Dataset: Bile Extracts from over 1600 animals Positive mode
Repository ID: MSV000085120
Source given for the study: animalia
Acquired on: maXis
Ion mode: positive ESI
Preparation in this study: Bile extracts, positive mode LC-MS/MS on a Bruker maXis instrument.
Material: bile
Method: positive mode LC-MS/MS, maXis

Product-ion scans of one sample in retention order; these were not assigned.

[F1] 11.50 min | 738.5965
data:
  158.962: 107
  226.951: 258
  265.945: 37
  270.987: 51
  498.902: 30
  670.611: 1000
  671.452: 32
  671.509: 41
  671.611: 405
  672.623: 113

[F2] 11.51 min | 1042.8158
data:
  158.965: 74
  226.952: 1000
  362.927: 434
  430.912: 495
  498.900: 252
  566.886: 156
  634.895: 80
  670.617: 67
  702.862: 67
  811.601: 71

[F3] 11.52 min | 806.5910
data:
  135.007: 77
  146.983: 398
  158.961: 71
  226.952: 266
  605.545: 122
  627.534: 232
  670.612: 1000
  671.607: 489
  672.618: 115
  751.534: 119

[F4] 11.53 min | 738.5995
data:
  135.002: 49
  158.966: 55
  226.949: 250
  270.983: 54
  670.380: 39
  670.481: 70
  670.610: 1000
  671.496: 42
  671.609: 483
  672.617: 135

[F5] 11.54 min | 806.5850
data:
  146.982: 373
  226.949: 306
  270.987: 64
  605.530: 93
  627.519: 220
  670.477: 75
  670.609: 1000
  671.616: 543
  672.604: 154
  751.508: 172

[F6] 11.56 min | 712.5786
data:
  158.964: 61
  200.953: 76
  226.945: 170
  270.982: 42
  366.363: 41
  510.277: 58
  644.590: 1000
  645.592: 400
  646.583: 69
  646.654: 41

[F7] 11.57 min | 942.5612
data:
  146.968: 64
  158.956: 171
  226.950: 1000
  227.942: 63
  294.930: 93
  362.913: 94
  430.911: 107
  670.606: 110
  751.513: 63
  810.598: 153

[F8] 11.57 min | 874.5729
data:
  146.983: 159
  158.961: 479
  200.951: 97
  226.949: 1000
  362.933: 75
  627.522: 109
  670.603: 165
  751.519: 140
  810.477: 95
  810.595: 246

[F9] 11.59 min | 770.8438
data:
  158.963: 211
  184.065: 21
  226.950: 1000
  227.950: 49
  294.934: 74
  362.920: 170
  430.912: 85

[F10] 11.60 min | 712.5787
data:
  134.982: 51
  158.961: 37
  162.051: 48
  176.067: 42
  226.950: 134
  644.303: 35
  644.431: 47
  644.592: 1000
  645.590: 477
  646.603: 120

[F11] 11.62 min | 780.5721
data:
  135.006: 55
  158.949: 36
  158.965: 44
  200.953: 39
  226.953: 206
  373.221: 57
  437.175: 42
  644.594: 1000
  645.596: 382
  646.602: 79

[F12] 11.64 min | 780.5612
data:
  135.005: 137
  146.984: 113
  184.074: 114
  216.927: 129
  226.951: 285
  644.474: 118
  644.594: 1000
  645.525: 95
  645.602: 417
  646.595: 101

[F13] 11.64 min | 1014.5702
data:
  158.963: 260
  226.951: 1000
  270.982: 186
  294.942: 154
  362.930: 232
  627.535: 204
  751.539: 179
  810.600: 596
  811.609: 350
  812.604: 210

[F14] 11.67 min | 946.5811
data:
  146.982: 321
  158.966: 343
  226.950: 1000
  270.982: 484
  627.514: 156
  627.545: 158
  751.529: 307
  810.597: 765
  811.602: 447
  812.621: 144

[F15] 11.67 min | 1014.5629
data:
  146.985: 205
  158.968: 225
  226.952: 1000
  270.978: 307
  336.925: 179
  430.923: 153
  628.550: 159
  752.518: 148
  810.590: 700
  811.607: 314

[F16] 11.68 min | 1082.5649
data:
  146.980: 126
  158.965: 129
  226.951: 1000
  270.971: 156
  294.934: 132
  362.929: 331
  430.905: 155
  810.595: 552
  811.609: 172
  812.586: 133

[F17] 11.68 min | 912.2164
data:
  158.964: 198
  226.948: 1000
  270.982: 123
  298.022: 80
  362.936: 86
  363.933: 73
  430.897: 62
  430.927: 110
  432.873: 75
  912.220: 228

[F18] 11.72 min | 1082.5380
data:
  146.979: 214
  158.969: 197
  226.953: 1000
  294.932: 159
  362.921: 161
  430.910: 218
  627.541: 157
  810.588: 566
  811.552: 177
  811.600: 286

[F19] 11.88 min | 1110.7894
data:
  158.964: 130
  226.954: 994
  294.943: 109
  362.923: 757
  430.910: 1000
  431.909: 124
  498.898: 476
  566.896: 385
  634.880: 165
  702.835: 178

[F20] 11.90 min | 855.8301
data:
  135.003: 108
  158.964: 199
  200.943: 87
  226.952: 1000
  243.944: 184
  294.936: 145
  362.924: 129
  379.904: 178
  430.899: 183
  447.899: 131

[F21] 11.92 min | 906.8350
data:
  158.964: 40
  226.952: 1000
  227.955: 33
  270.964: 28
  294.897: 34
  294.934: 112
  362.926: 366
  363.938: 31
  430.909: 305
  498.909: 46

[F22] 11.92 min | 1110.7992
data:
  134.999: 121
  226.953: 1000
  294.936: 209
  362.922: 759
  363.921: 110
  430.910: 788
  498.902: 422
  566.883: 261
  634.889: 196
  702.845: 158

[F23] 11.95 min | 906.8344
data:
  158.966: 108
  226.886: 49
  226.952: 1000
  227.956: 53
  294.943: 122
  362.929: 341
  430.914: 278
  431.920: 26
  498.873: 44
  498.907: 65

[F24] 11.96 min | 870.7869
data:
  158.965: 205
  200.951: 99
  226.954: 1000
  243.941: 129
  270.974: 115
  294.943: 168
  324.914: 71
  362.929: 304
  430.917: 172
  474.925: 77

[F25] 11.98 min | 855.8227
data:
  158.966: 230
  226.952: 1000
  243.945: 239
  270.982: 137
  294.932: 137
  312.041: 119
  315.000: 142
  362.913: 172
  379.910: 110
  430.918: 125

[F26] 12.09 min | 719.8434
data:
  158.963: 449
  176.059: 129
  200.949: 230
  216.916: 95
  226.950: 1000
  243.943: 236
  244.977: 74
  312.971: 71
  447.889: 81
  447.917: 64

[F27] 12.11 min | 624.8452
data:
  158.966: 142
  200.950: 148
  216.919: 239
  218.920: 110
  226.949: 336
  477.977: 123
  540.009: 136
  621.906: 106
  622.029: 1000
  623.035: 265

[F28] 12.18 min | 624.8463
data:
  158.962: 104
  200.951: 175
  216.921: 195
  226.951: 252
  477.986: 80
  540.014: 170
  558.009: 70
  621.943: 132
  622.024: 1000
  623.026: 347

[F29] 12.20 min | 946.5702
data:
  146.982: 417
  200.948: 212
  226.950: 267
  336.924: 253
  404.913: 139
  627.535: 249
  628.540: 213
  751.526: 448
  810.597: 1000
  811.598: 424

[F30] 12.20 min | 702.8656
data:
  158.964: 221
  159.968: 23
  184.035: 21
  184.073: 273
  226.950: 1000
  227.951: 26
  294.933: 50
  362.924: 95
  430.907: 33

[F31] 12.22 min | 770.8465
data:
  158.963: 128
  184.072: 33
  226.950: 1000
  227.954: 44
  294.938: 53
  362.925: 188
  430.914: 73

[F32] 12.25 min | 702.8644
data:
  158.964: 225
  184.072: 51
  226.950: 1000
  227.953: 37
  294.937: 38
  362.925: 108
  430.910: 52

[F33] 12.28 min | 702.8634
data:
  158.964: 193
  184.074: 104
  226.952: 1000
  227.954: 36
  294.942: 26
  362.922: 104
  430.909: 40

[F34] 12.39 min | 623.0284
data:
  351.961: 138
  393.971: 213
  413.982: 143
  415.969: 137
  455.980: 230
  475.992: 214
  477.984: 272
  540.007: 844
  558.018: 258
  623.031: 1000

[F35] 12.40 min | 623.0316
data:
  331.949: 141
  393.967: 188
  415.971: 137
  455.983: 227
  475.992: 264
  477.989: 442
  540.004: 1000
  541.008: 133
  558.020: 295
  623.034: 863

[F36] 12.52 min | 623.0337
data:
  393.970: 208
  413.976: 141
  415.971: 125
  455.988: 191
  475.992: 207
  477.983: 329
  540.007: 1000
  541.015: 110
  558.017: 314
  623.032: 888

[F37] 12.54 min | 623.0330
data:
  351.960: 108
  393.970: 302
  413.976: 129
  415.972: 116
  455.987: 211
  475.996: 196
  477.989: 384
  540.005: 1000
  558.016: 323
  623.031: 856

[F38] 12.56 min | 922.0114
data:
  288.882: 51
  301.136: 126
  394.860: 45
  621.948: 47
  622.005: 62
  639.373: 50
  731.674: 49
  851.937: 46
  882.516: 53
  922.018: 1000

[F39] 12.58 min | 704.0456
data:
  184.067: 154
  282.885: 54
  520.003: 57
  580.655: 57
  594.840: 54
  602.011: 87
  619.736: 60
  622.035: 116
  644.009: 1000
  644.990: 118

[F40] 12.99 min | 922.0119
data:
  301.134: 56
  622.037: 35
  789.991: 30
  800.569: 24
  922.019: 1000

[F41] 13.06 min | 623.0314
data:
  331.955: 148
  393.971: 244
  413.974: 150
  415.971: 145
  455.986: 205
  475.996: 265
  477.988: 428
  540.006: 1000
  558.017: 331
  623.033: 823

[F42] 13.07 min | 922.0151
data:
  301.073: 24
  301.139: 102
  414.862: 23
  644.062: 23
  677.965: 19
  696.666: 23
  789.986: 51
  922.015: 1000

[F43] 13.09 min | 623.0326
data:
  331.953: 143
  393.968: 220
  413.976: 181
  415.972: 130
  455.989: 243
  475.990: 267
  477.991: 414
  540.006: 1000
  558.020: 346
  623.032: 904

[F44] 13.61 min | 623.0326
data:
  331.955: 140
  393.971: 226
  413.976: 174
  415.973: 130
  455.986: 201
  475.992: 248
  477.989: 409
  540.005: 1000
  558.015: 349
  623.033: 966

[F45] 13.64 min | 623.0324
data:
  393.971: 229
  413.977: 152
  415.972: 152
  455.987: 193
  475.992: 243
  477.989: 414
  540.006: 1000
  541.005: 128
  558.015: 337
  623.031: 999
